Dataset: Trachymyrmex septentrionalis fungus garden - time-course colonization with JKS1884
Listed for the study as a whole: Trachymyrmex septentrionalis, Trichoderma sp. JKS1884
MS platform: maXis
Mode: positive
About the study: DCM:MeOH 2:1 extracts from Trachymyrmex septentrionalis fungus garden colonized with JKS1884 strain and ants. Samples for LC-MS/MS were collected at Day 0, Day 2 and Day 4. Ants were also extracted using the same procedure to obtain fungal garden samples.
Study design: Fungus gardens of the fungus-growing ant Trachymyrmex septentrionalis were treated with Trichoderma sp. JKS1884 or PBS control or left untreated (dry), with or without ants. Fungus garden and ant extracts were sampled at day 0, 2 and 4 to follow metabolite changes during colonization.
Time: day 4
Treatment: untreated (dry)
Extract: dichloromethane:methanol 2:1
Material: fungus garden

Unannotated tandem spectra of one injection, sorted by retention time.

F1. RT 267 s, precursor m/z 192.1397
109.0701 <21>  118.0655 <5>  119.0539 <100>  120.0576 <13>  135.0473 <4>  192.1391 <17>

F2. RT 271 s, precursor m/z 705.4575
145.1055 <11>  173.1358 <18>  207.1460 <11>  253.1956 <17>  271.2069 <100>  272.2044 <19>  289.2137 <58>  290.2185 <16>  291.2281 <19>  299.2017 <93>  315.1921 <11>  317.2100 <43>  335.2238 <13>  345.1682 <21>  349.1999 <10>  353.1675 <23>  353.2305 <12>  355.1869 <60>  367.1482 <18>  375.2162 <34>  376.2166 <15>  377.2231 <11>

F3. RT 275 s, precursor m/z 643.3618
159.0838 <7>  185.0980 <28>  189.0867 <5>  203.1091 <12>  211.1194 <4>  219.0998 <4>  267.1726 <6>  285.1518 <5>  293.2123 <5>  301.0729 <6>  313.1793 <100>  314.1827 <22>  315.1890 <7>  331.1895 <32>  332.1920 <6>  373.2004 <6>  375.2128 <5>

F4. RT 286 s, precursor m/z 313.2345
110.0759 <4>  145.0650 <8>  147.1224 <5>  157.0665 <6>  161.0956 <6>  171.1213 <4>  172.0516 <5>  173.0566 <5>  179.1049 <4>  185.0949 <7>  186.1012 <5>  187.0765 <100>  189.0938 <4>  197.0977 <6>  199.0763 <13>  213.0884 <18>  252.1479 <10>  269.1816 <5>  295.2322 <7>  299.0601 <5>  300.0606 <23>  313.2337 <69>

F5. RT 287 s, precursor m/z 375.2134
107.0874 <7>  143.0975 <5>  149.0610 <7>  161.0600 <6>  170.1007 <5>  175.1400 <5>  187.0699 <6>  188.0807 <6>  195.0933 <5>  199.1148 <7>  201.0972 <6>  209.1291 <5>  230.1702 <7>  231.0920 <5>  243.1420 <7>  253.1600 <6>  329.1789 <5>  331.2339 <6>  355.2605 <6>  357.1831 <5>  373.1913 <10>  375.2118 <100>

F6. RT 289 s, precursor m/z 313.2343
133.1054 <3>  145.0713 <4>  147.0868 <5>  149.0582 <3>  159.0757 <3>  161.0980 <3>  163.1150 <2>  171.0836 <7>  171.1139 <3>  183.0818 <2>  187.0782 <25>  188.0757 <3>  189.0932 <5>  199.0769 <4>  201.0822 <3>  213.0948 <13>  214.0941 <3>  225.1297 <2>  227.1086 <6>  227.1376 <3>  269.1568 <11>  313.2340 <100>

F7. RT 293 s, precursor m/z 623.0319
269.9349 <4>  289.9447 <7>  331.9528 <10>  351.9586 <8>  353.9559 <5>  373.9628 <5>  393.9700 <23>  395.9649 <5>  413.9765 <14>  415.9711 <13>  455.9843 <17>  457.9826 <6>  475.9918 <21>  477.9868 <38>  478.9845 <5>  540.0051 <99>  541.0091 <13>  558.0162 <35>  559.0164 <4>  623.0311 <100>

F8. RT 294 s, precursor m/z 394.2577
107.0900 <32>  109.1054 <41>  121.1048 <79>  135.1204 <58>  147.1197 <48>  149.1351 <84>  159.1188 <41>  161.1352 <54>  163.1506 <38>  172.0993 <42>  173.1338 <27>  175.1495 <58>  177.1280 <34>  191.1094 <30>  191.1439 <69>  200.1303 <52>  214.1448 <55>  255.2093 <50>  266.1763 <48>  273.2201 <95>  301.2170 <69>  348.2519 <100>

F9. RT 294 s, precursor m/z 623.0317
269.9361 <4>  287.9475 <4>  289.9418 <6>  290.9277 <4>  291.9387 <4>  331.9529 <9>  351.9590 <8>  353.9566 <5>  373.9617 <4>  393.9701 <18>  413.9746 <15>  415.9707 <11>  455.9851 <18>  457.9812 <5>  475.9932 <18>  477.9892 <35>  478.9881 <4>  540.0063 <91>  541.0065 <10>  558.0164 <28>  559.0186 <4>  623.0325 <100>

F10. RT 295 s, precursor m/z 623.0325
269.9378 <4>  287.9471 <4>  289.9440 <8>  291.9391 <4>  331.9534 <12>  351.9582 <9>  373.9634 <4>  393.9709 <22>  395.9658 <4>  413.9757 <13>  415.9715 <13>  455.9851 <18>  457.9804 <6>  475.9932 <19>  477.9887 <35>  540.0052 <100>  541.0101 <11>  558.0153 <32>  623.0316 <91>

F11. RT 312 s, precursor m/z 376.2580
125.0751 <2>  126.0586 <2>  208.1452 <5>  209.1291 <20>  210.1296 <2>  218.1291 <8>  219.1145 <2>  274.1907 <2>  275.1752 <11>  276.1779 <2>  292.2010 <29>  293.1863 <16>  294.1891 <3>  302.1854 <32>  303.1885 <5>  358.2473 <3>  376.2580 <100>

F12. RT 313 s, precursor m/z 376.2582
125.0741 <3>  126.0597 <3>  208.1463 <6>  209.1297 <26>  210.1167 <3>  210.1315 <3>  218.1295 <10>  219.1150 <4>  274.1907 <2>  275.1751 <14>  276.1774 <2>  292.2016 <35>  293.1866 <21>  294.1888 <3>  302.1861 <39>  303.1895 <7>  358.2458 <4>  376.2583 <100>

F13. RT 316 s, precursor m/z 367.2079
170.1181 <5>  205.1190 <6>  207.0999 <100>  208.1027 <12>  221.1170 <12>  224.1285 <11>  242.1391 <9>  333.2010 <9>

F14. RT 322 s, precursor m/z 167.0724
95.0541 <45>  111.0496 <10>  121.0340 <100>  122.0357 <9>  123.0471 <14>  124.0892 <4>  149.0639 <8>  151.0767 <9>

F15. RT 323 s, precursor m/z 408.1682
106.0849 <5>  121.0319 <23>  149.0628 <100>  150.0664 <12>  167.0711 <5>  175.1501 <5>  189.1655 <5>  195.1024 <17>  217.0837 <30>  235.0941 <10>  241.0370 <7>  245.0714 <5>  259.0465 <42>  260.0511 <6>  277.0517 <7>  287.0806 <22>  297.1034 <11>  315.1093 <54>  316.1094 <5>  333.1207 <5>  347.1516 <5>  349.2598 <5>

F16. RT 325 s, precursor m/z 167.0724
95.0547 <25>  111.0490 <11>  121.0323 <42>  122.0344 <4>  123.0479 <100>  124.0510 <10>  149.0615 <6>  151.0782 <33>  152.0824 <5>

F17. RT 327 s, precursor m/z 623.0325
289.9427 <6>  329.9578 <4>  331.9536 <10>  351.9586 <9>  353.9544 <5>  393.9687 <18>  413.9755 <15>  415.9710 <14>  455.9863 <20>  457.9835 <5>  475.9930 <23>  477.9884 <35>  478.9891 <6>  540.0060 <100>  541.0084 <11>  558.0173 <32>  559.0161 <4>  623.0320 <99>

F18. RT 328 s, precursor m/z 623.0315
289.9437 <5>  331.9526 <8>  351.9613 <6>  393.9701 <18>  413.9756 <14>  415.9716 <12>  455.9857 <16>  457.9836 <7>  475.9922 <21>  477.9890 <37>  478.9853 <4>  540.0060 <99>  541.0079 <9>  558.0162 <30>  559.0179 <4>  623.0316 <100>

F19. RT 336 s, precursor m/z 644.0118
147.1137 <4>  167.0782 <5>  175.1483 <6>  189.1670 <5>  193.1221 <5>  207.1179 <5>  219.0986 <4>  229.1234 <5>  329.1727 <7>  331.1877 <100>  332.1877 <23>  333.2011 <31>  334.2092 <6>  335.2189 <67>  336.2180 <7>  644.0147 <4>

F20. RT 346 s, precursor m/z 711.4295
107.0159 <13>  128.0742 <17>  197.1306 <12>  201.1597 <23>  211.1445 <21>  221.1147 <41>  222.1254 <13>  233.1159 <22>  251.1251 <22>  257.1124 <100>  258.1162 <14>  279.1212 <12>  284.1604 <34>  310.2111 <21>  324.2251 <17>  356.1798 <43>  367.2078 <64>  368.2097 <14>  369.2104 <43>  370.1989 <37>  395.2651 <17>  441.2327 <13>

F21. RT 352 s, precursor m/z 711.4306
107.0152 <6>  149.0608 <5>  163.1106 <5>  166.0985 <13>  179.1041 <5>  191.1045 <9>  194.1287 <8>  195.1002 <100>  196.1032 <12>  207.1004 <11>  221.1149 <31>  222.1226 <6>  233.1155 <22>  249.1080 <5>  251.1255 <39>  252.1303 <4>  279.1205 <15>  367.2080 <93>  368.2118 <17>

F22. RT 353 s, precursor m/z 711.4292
107.0160 <19>  165.0916 <7>  166.0958 <8>  173.1003 <5>  179.0688 <5>  191.1033 <14>  194.1295 <10>  195.1005 <18>  201.1602 <5>  207.1023 <8>  221.1153 <42>  222.1221 <7>  233.1144 <22>  249.1102 <6>  251.1247 <40>  252.1272 <4>  271.1270 <7>  279.1190 <19>  367.2086 <100>  368.2126 <17>  369.2090 <6>  371.2161 <5>

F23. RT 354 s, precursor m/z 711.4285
107.0151 <22>  163.1126 <12>  177.0898 <12>  184.0737 <15>  191.1036 <14>  194.1342 <12>  205.0865 <12>  221.1137 <33>  222.1185 <12>  233.1166 <23>  236.1366 <13>  249.1108 <18>  251.1228 <44>  257.1100 <45>  279.1276 <16>  324.2199 <13>  356.1802 <14>  365.2287 <25>  367.2050 <100>  368.2119 <28>  370.1866 <14>  709.4147 <12>

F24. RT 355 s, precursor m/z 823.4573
102.0604 <6>  128.0740 <5>  257.1135 <100>  258.1167 <14>  266.1468 <6>  270.1392 <4>  284.1602 <18>  285.1646 <5>  342.2013 <18>  369.2120 <16>  370.1979 <97>  371.2018 <13>  372.2025 <5>  455.2483 <67>  456.2543 <13>

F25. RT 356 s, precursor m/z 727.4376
128.0757 <6>  201.1607 <33>  202.1655 <5>  215.1784 <8>  257.1136 <91>  258.1213 <11>  271.1338 <5>  284.1582 <9>  342.1978 <15>  343.2045 <5>  356.1786 <8>  369.2121 <22>  370.1964 <100>  371.1983 <15>  384.2135 <5>  409.2820 <9>  441.2373 <7>  455.2473 <79>  456.2531 <20>  469.2647 <5>  631.4160 <52>  632.4206 <16>

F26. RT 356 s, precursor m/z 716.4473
128.0738 <8>  201.1617 <22>  211.1454 <12>  215.1766 <5>  257.1138 <94>  258.1177 <12>  266.1487 <6>  284.1615 <25>  324.2275 <40>  342.2009 <17>  356.1837 <8>  369.2133 <57>  370.1981 <100>  371.2011 <18>  395.2650 <5>  409.2808 <45>  410.2839 <14>  441.2324 <5>  455.2508 <64>  456.2524 <17>  457.2510 <6>  692.4338 <13>

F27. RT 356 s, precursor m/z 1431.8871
369.2122 <15>  370.2036 <10>  441.2328 <7>  455.2493 <100>  456.2524 <21>  823.4573 <52>  824.4614 <19>  825.4706 <5>  1231.7369 <5>  1232.7404 <4>

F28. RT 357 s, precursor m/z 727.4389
195.0997 <60>  201.1626 <54>  211.1459 <19>  227.0622 <12>  247.0874 <23>  256.1269 <24>  257.1145 <88>  261.1472 <15>  367.2112 <13>  369.2122 <26>  370.1975 <100>  371.2079 <25>  381.2335 <25>  383.1768 <21>  384.2399 <12>  409.2762 <12>  454.2639 <20>  455.2554 <75>  456.2538 <33>  609.4173 <12>  631.4120 <57>  632.4211 <25>

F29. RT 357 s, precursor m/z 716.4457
184.0750 <17>  195.1002 <78>  196.1047 <15>  197.1059 <15>  201.1618 <23>  211.1465 <21>  257.1141 <100>  258.1139 <12>  284.1603 <16>  324.2296 <33>  342.1989 <21>  367.2102 <22>  368.2169 <20>  369.2130 <56>  370.2000 <91>  371.1988 <24>  395.2618 <12>  409.2783 <48>  410.2903 <12>  455.2499 <65>  456.2554 <19>  692.4272 <12>

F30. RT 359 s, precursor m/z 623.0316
269.9373 <5>  287.9462 <6>  289.9430 <8>  290.9295 <5>  291.9374 <6>  331.9528 <12>  333.9492 <4>  351.9601 <9>  353.9553 <5>  373.9644 <5>  393.9704 <23>  413.9774 <16>  415.9723 <15>  455.9872 <19>  457.9808 <6>  475.9925 <25>  477.9886 <41>  540.0057 <100>  541.0096 <13>  558.0164 <37>  559.0164 <5>  623.0314 <90>

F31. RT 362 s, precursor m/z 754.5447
135.1247 <6>  157.1355 <5>  184.0755 <49>  255.1728 <47>  270.1801 <10>  283.1306 <5>  326.2409 <5>  340.2578 <46>  341.2514 <8>  354.2429 <7>  368.2531 <100>  369.2578 <23>  445.2613 <6>  453.3067 <10>  454.3006 <6>  467.3198 <68>  468.3233 <12>  469.3198 <7>  524.3425 <36>  525.3501 <13>  526.3467 <6>  637.4388 <5>

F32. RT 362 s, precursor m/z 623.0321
183.1516 <5>  211.1459 <11>  287.9489 <6>  289.9422 <10>  324.2266 <13>  331.9529 <14>  351.9581 <10>  353.9563 <5>  393.9690 <24>  395.9674 <5>  409.2797 <5>  413.9754 <17>  415.9713 <16>  455.9860 <23>  457.9816 <7>  475.9922 <23>  477.9876 <42>  478.9873 <5>  540.0054 <100>  541.0086 <12>  558.0156 <34>  623.0308 <93>

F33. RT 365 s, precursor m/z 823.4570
128.0739 <8>  257.1131 <100>  258.1141 <13>  284.1591 <12>  342.2026 <14>  343.2047 <6>  369.2133 <14>  370.1960 <81>  371.1999 <20>  455.2474 <51>  456.2556 <11>

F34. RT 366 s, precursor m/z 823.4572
128.0726 <10>  257.1134 <100>  258.1167 <14>  266.1513 <4>  271.1310 <5>  284.1605 <14>  342.2000 <22>  369.2092 <11>  370.1960 <94>  371.2002 <15>  372.2030 <4>  455.2482 <46>  456.2507 <11>

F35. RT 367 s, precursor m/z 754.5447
184.0746 <64>  184.1316 <8>  207.1004 <7>  231.2081 <15>  255.1730 <54>  256.1748 <8>  270.1763 <8>  270.2137 <11>  333.1705 <6>  340.2584 <51>  368.2534 <100>  369.2529 <26>  370.2596 <6>  373.2014 <6>  439.3168 <6>  453.3070 <23>  467.3183 <56>  468.3262 <19>  524.3446 <26>  525.3442 <11>  751.9505 <7>  752.4779 <6>

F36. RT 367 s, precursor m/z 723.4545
102.0598 <6>  211.1452 <14>  215.1762 <30>  257.1124 <91>  258.1166 <10>  271.1298 <14>  284.1571 <22>  324.2275 <30>  325.2318 <10>  341.2153 <6>  342.2017 <16>  369.2121 <54>  370.1975 <100>  371.1973 <19>  384.2150 <9>  409.2797 <54>  410.2800 <15>  411.2712 <7>  455.2509 <71>  456.2519 <16>  692.4387 <10>  693.4313 <6>

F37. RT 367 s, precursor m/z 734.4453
184.0719 <19>  215.1784 <59>  256.1324 <20>  257.1173 <100>  270.1437 <12>  271.1212 <11>  280.1776 <12>  324.2249 <14>  369.2068 <35>  370.1963 <76>  371.1940 <26>  383.2276 <13>  384.2286 <12>  409.2762 <21>  454.2689 <20>  455.2480 <93>  456.2534 <21>  468.2749 <12>  553.3241 <11>  631.4070 <12>  645.4312 <50>  646.4393 <14>

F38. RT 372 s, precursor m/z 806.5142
102.0631 <5>  128.0761 <4>  207.1008 <25>  247.1297 <5>  256.1300 <4>  257.1149 <49>  258.1192 <6>  268.1657 <17>  271.1247 <4>  317.2101 <15>  335.2201 <13>  336.2256 <4>  342.2033 <13>  353.2218 <6>  369.2068 <4>  370.1973 <53>  371.2006 <15>  455.2489 <32>  456.2518 <9>  495.3349 <4>  497.2981 <4>  806.5146 <100>

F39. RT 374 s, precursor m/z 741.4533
142.0879 <10>  215.1767 <54>  216.1810 <8>  257.1119 <10>  271.1294 <88>  272.1331 <15>  284.1577 <8>  324.2279 <6>  356.2143 <15>  369.2081 <12>  370.1998 <20>  383.2305 <6>  384.2115 <100>  385.2145 <22>  409.2743 <10>  455.2467 <13>  469.2643 <94>  470.2689 <16>  603.5332 <30>  645.4286 <59>  646.4366 <17>  739.4366 <5>

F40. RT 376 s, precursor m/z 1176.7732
256.1276 <8>  271.1289 <9>  324.2291 <6>  369.2099 <11>  370.2157 <5>  384.2107 <21>  385.2170 <5>  409.2785 <17>  410.2828 <9>  468.2779 <29>  469.2826 <5>  483.2805 <50>  484.2844 <14>  553.3323 <80>  554.3376 <25>  555.3315 <5>  567.3470 <6>  568.3340 <100>  569.3344 <30>  961.6072 <5>  976.6121 <7>  977.6194 <6>

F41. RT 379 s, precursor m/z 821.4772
142.0892 <12>  169.0994 <5>  257.1142 <5>  268.1662 <19>  271.1287 <100>  272.1321 <17>  353.2162 <16>  356.2155 <12>  370.1941 <5>  384.2111 <76>  385.2170 <13>  469.2670 <38>  470.2673 <12>

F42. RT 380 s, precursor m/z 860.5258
184.0756 <18>  256.1309 <24>  296.1976 <24>  355.1958 <50>  356.2005 <10>  381.2487 <36>  382.2517 <8>  440.2493 <100>  441.2533 <27>  442.2630 <21>  509.3062 <20>  568.3127 <14>  612.4077 <76>  613.4097 <23>  626.4229 <17>  653.3569 <8>  666.4195 <9>  667.3763 <50>  668.3801 <17>  669.3851 <9>  738.4173 <14>  823.4706 <16>

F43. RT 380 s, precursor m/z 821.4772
133.0897 <25>  142.0881 <19>  177.1122 <14>  191.1042 <10>  211.1410 <12>  257.1144 <22>  258.1139 <13>  268.1659 <20>  270.1482 <30>  271.1291 <100>  317.2083 <23>  318.2146 <10>  353.2190 <24>  370.1945 <19>  383.2273 <21>  384.2103 <91>  385.2216 <15>  455.2461 <14>  468.2790 <14>  469.2664 <40>  527.3132 <11>  529.3305 <13>

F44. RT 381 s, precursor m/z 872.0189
256.1319 <19>  296.1956 <28>  300.1548 <26>  355.1965 <33>  381.2494 <39>  413.2415 <41>  440.2486 <60>  441.2525 <18>  498.2924 <100>  499.2921 <25>  523.3248 <18>  608.3745 <27>  612.4071 <51>  634.3857 <20>  648.4036 <79>  649.4117 <26>  653.3623 <32>  725.4172 <55>  809.4525 <17>  824.4834 <17>  839.5370 <29>  869.5852 <55>

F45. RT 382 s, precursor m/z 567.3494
101.0774 <19>  114.0951 <11>  142.0899 <24>  214.1550 <7>  242.1496 <20>  270.1451 <100>  271.1457 <16>  323.2051 <4>  383.2265 <19>  564.6398 <5>

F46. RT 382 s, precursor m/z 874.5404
184.0746 <45>  296.1953 <26>  300.1547 <28>  381.2467 <32>  412.2551 <17>  413.2385 <49>  440.2473 <16>  498.2904 <100>  499.2961 <26>  509.3094 <13>  523.3229 <20>  608.3767 <27>  609.3810 <14>  612.4077 <66>  613.4102 <20>  626.3546 <13>  648.4052 <27>  725.4180 <63>  726.4222 <25>  824.4860 <21>  839.5403 <29>  840.5344 <15>

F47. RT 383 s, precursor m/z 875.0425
184.0753 <100>  296.1956 <24>  300.1559 <34>  355.1946 <19>  381.2520 <18>  412.2542 <24>  413.2403 <46>  440.2551 <12>  498.2930 <90>  499.2946 <25>  509.3013 <15>  523.3251 <25>  608.3739 <22>  612.4096 <48>  613.4124 <18>  634.3895 <12>  648.4079 <13>  725.4151 <60>  726.4193 <15>  824.4873 <12>  839.5414 <19>  840.5449 <10>

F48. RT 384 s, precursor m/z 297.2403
95.0911 <5>  105.0723 <7>  107.0861 <6>  108.0763 <5>  109.0703 <5>  109.1042 <5>  119.0894 <5>  121.1105 <6>  143.0897 <8>  145.1069 <10>  151.0219 <5>  151.1140 <6>  163.1130 <5>  171.1263 <10>  175.1573 <5>  190.1275 <4>  201.0655 <4>  211.1472 <6>  253.1988 <6>  256.2990 <7>  275.1519 <7>  297.2393 <100>

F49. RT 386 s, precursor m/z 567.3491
101.0761 <9>  128.0770 <6>  133.0889 <5>  214.1505 <7>  256.1283 <56>  257.1316 <11>  271.1300 <11>  297.2401 <100>  298.2446 <8>  341.2231 <4>  369.2138 <9>

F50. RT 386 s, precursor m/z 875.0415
184.0733 <35>  256.1287 <29>  296.1946 <41>  300.1571 <19>  355.1977 <62>  381.2483 <37>  413.2364 <35>  440.2497 <70>  498.2923 <88>  499.2935 <28>  612.4081 <71>  613.4130 <19>  626.4252 <28>  634.3859 <17>  648.4047 <100>  649.4132 <28>  667.3801 <79>  668.3798 <25>  711.4027 <39>  738.4145 <22>  810.4725 <20>  823.4769 <26>

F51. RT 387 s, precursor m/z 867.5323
256.1310 <26>  296.1965 <28>  355.1964 <63>  356.2013 <12>  381.2493 <36>  440.2503 <100>  441.2534 <24>  442.2624 <22>  454.2633 <30>  509.3062 <23>  568.3069 <16>  612.4084 <17>  626.4252 <85>  627.4262 <27>  666.4197 <12>  667.3760 <69>  668.3787 <20>  669.3923 <14>  681.3926 <13>  738.4159 <21>  823.4719 <24>  824.4746 <10>

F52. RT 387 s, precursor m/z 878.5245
184.0742 <87>  256.1290 <44>  296.1970 <65>  300.1549 <33>  355.1956 <72>  381.2482 <45>  413.2403 <34>  440.2499 <75>  441.2488 <28>  454.2656 <33>  498.2884 <31>  512.3069 <41>  612.4053 <38>  626.4190 <31>  634.3864 <28>  648.4028 <100>  649.4084 <33>  667.3750 <79>  668.3821 <25>  738.4122 <27>  739.4246 <25>  823.4670 <27>

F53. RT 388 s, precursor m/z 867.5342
184.0747 <25>  256.1281 <37>  296.1963 <48>  355.1969 <94>  357.2208 <12>  381.2488 <49>  440.2519 <100>  441.2470 <27>  442.2624 <29>  454.2648 <53>  509.3056 <27>  568.3087 <20>  612.4070 <24>  626.4242 <99>  627.4272 <36>  666.4425 <11>  667.3745 <65>  668.3807 <28>  669.3982 <15>  681.3981 <19>  738.4216 <17>  823.4641 <23>

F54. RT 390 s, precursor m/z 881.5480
184.0758 <16>  296.1961 <16>  300.1546 <37>  381.2479 <26>  412.2548 <17>  413.2371 <57>  414.2418 <15>  498.2892 <33>  509.3111 <14>  512.3072 <100>  513.3090 <27>  523.3252 <16>  608.3752 <27>  612.4061 <52>  613.4113 <17>  626.4210 <16>  639.3785 <12>  725.4179 <17>  739.4340 <37>  740.4425 <15>  838.5007 <10>  839.5352 <26>

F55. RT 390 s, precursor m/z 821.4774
142.0900 <9>  169.1009 <6>  243.1342 <5>  257.1158 <11>  268.1663 <19>  271.1292 <100>  272.1314 <17>  328.1885 <5>  353.2171 <15>  356.2156 <12>  370.1953 <12>  384.2116 <77>  385.2159 <17>  455.2478 <10>  469.2650 <43>  470.2698 <12>

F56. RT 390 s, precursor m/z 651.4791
207.1004 <100>  208.1039 <11>  337.2345 <26>

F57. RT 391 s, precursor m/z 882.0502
184.0738 <100>  282.1448 <10>  296.1954 <10>  300.1545 <34>  381.2518 <17>  412.2576 <10>  413.2398 <45>  414.2369 <12>  454.2601 <13>  498.2900 <32>  499.2910 <9>  509.3049 <16>  512.3082 <68>  513.3091 <13>  523.3229 <13>  608.3780 <14>  612.4088 <22>  613.4154 <9>  626.4231 <17>  648.4073 <10>  739.4387 <17>  839.5389 <11>

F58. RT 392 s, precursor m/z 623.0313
211.1456 <7>  287.9492 <4>  289.9438 <6>  324.2302 <5>  331.9531 <10>  333.9491 <4>  351.9585 <7>  353.9531 <4>  393.9688 <21>  413.9766 <12>  415.9700 <13>  455.9852 <18>  457.9831 <6>  475.9923 <19>  477.9891 <41>  540.0054 <100>  541.0081 <12>  558.0162 <36>  623.0321 <96>

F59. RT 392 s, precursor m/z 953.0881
270.1432 <8>  282.1820 <9>  355.1957 <20>  357.2110 <6>  374.2323 <8>  395.2617 <8>  440.2491 <36>  441.2550 <10>  484.3135 <5>  523.3235 <5>  651.3815 <7>  653.3633 <21>  654.3732 <8>  738.4133 <29>  739.4061 <9>  751.4757 <5>  768.4957 <100>  769.5057 <38>  770.5057 <11>  851.4974 <11>

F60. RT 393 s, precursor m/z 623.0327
269.9385 <5>  289.9430 <8>  291.9382 <5>  329.9566 <5>  331.9536 <12>  351.9599 <7>  353.9568 <5>  373.9615 <4>  393.9700 <27>  395.9651 <5>  413.9767 <14>  415.9717 <13>  455.9866 <21>  457.9817 <7>  475.9916 <25>  477.9883 <39>  478.9879 <5>  540.0052 <100>  541.0085 <12>  558.0169 <38>  623.0320 <95>

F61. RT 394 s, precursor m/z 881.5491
184.0741 <100>  296.1964 <9>  300.1550 <16>  369.2134 <7>  381.2502 <14>  413.2397 <20>  454.2654 <19>  455.2714 <8>  512.3063 <42>  513.3118 <10>  537.3391 <7>  612.4094 <21>  613.4061 <8>  622.3948 <8>  626.4190 <9>  634.3889 <10>  648.4027 <16>  681.3954 <7>  725.4184 <17>  824.4891 <7>  853.5497 <8>  881.5548 <7>

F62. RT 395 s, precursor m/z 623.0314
207.1764 <4>  269.9379 <4>  287.9468 <5>  289.9416 <8>  296.1974 <6>  309.9544 <4>  329.9557 <5>  331.9532 <12>  351.9596 <10>  353.9543 <6>  393.9702 <26>  395.9668 <4>  413.9771 <15>  415.9709 <14>  455.9868 <21>  457.9809 <6>  475.9923 <24>  477.9873 <43>  540.0059 <100>  541.0104 <13>  558.0167 <35>  623.0311 <100>

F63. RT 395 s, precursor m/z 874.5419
184.0767 <6>  256.1269 <18>  296.1955 <23>  327.1996 <7>  355.1971 <57>  356.2012 <8>  381.2504 <23>  442.2633 <11>  454.2645 <100>  455.2711 <22>  509.3066 <16>  582.3223 <13>  626.4203 <52>  627.4277 <17>  648.4083 <10>  666.4079 <6>  669.3998 <6>  681.3942 <44>  682.4031 <15>  752.4312 <11>  823.5187 <5>  837.4810 <16>
